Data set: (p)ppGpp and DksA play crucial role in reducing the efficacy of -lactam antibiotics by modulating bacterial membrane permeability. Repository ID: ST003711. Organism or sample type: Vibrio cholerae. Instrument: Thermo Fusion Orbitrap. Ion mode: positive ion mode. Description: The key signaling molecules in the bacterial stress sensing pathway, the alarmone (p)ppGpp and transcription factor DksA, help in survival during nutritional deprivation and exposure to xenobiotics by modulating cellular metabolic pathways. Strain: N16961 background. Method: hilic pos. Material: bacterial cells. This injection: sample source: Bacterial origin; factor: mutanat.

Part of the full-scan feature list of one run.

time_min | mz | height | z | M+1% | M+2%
4.43 | 468.0087 | 2.1e4 | - | - | -
4.43 | 188.0683 | 2.1e4 | - | - | -
4.43 | 172.0944 | 1.5e4 | - | - | -
4.43 | 544.5117 | 1.3e4 | - | - | -
4.43 | 485.8455 | 1.3e4 | - | - | -
4.43 | 148.0969 | 1.1e4 | - | - | -
4.43 | 542.5145 | 1.1e4 | - | - | -
4.43 | 106.0864 | 6.5e3 | - | - | -
4.43 | 469.8717 | 6.2e3 | - | - | -
4.46 | 116.0529 | 1.1e4 | - | - | -
4.46 | 466.5847 | 1.1e4 | - | - | -
4.46 | 373.8893 | 1.1e4 | - | - | -
4.46 | 541.8068 | 1.0e4 | - | - | -
4.46 | 631.7134 | 9.4e3 | - | - | -
4.46 | 617.7365 | 8.7e3 | - | - | -
4.46 | 618.4445 | 8.6e3 | - | - | -
4.46 | 389.8632 | 8.3e3 | - | - | -
4.46 | 616.4473 | 7.6e3 | - | - | -
4.46 | 380.6727 | 7.4e3 | - | - | -
4.46 | 317.9281 | 6.7e3 | - | - | -
4.46 | 361.0048 | 6.6e3 | - | - | -
4.46 | 248.0877 | 5.8e3 | - | - | -
4.46 | 264.2534 | 5.8e3 | - | - | -
4.46 | 613.7422 | 5.6e3 | - | - | -
4.46 | 525.9675 | 5.4e3 | - | - | -
4.49 | 241.9980 | 3.9e4 | - | - | -
4.49 | 407.9184 | 3.7e4 | - | - | -
4.49 | 409.9156 | 3.0e4 | - | - | -
4.49 | 364.0654 | 2.8e4 | - | - | -
4.49 | 297.0582 | 2.5e4 | - | - | -
4.49 | 483.8481 | 2.4e4 | - | - | -
4.49 | 315.9307 | 1.7e4 | - | - | -
4.49 | 465.8769 | 1.5e4 | - | - | -
4.49 | 246.1271 | 1.3e4 | - | - | -
4.49 | 557.7807 | 1.2e4 | - | - | -
4.49 | 721.5067 | 1.0e4 | 1 | 68 | -
4.49 | 299.9567 | 9.8e3 | - | - | -
4.49 | 615.7394 | 8.4e3 | - | - | -
4.49 | 452.0347 | 7.2e3 | - | - | -
4.49 | 443.2866 | 6.9e3 | - | - | -
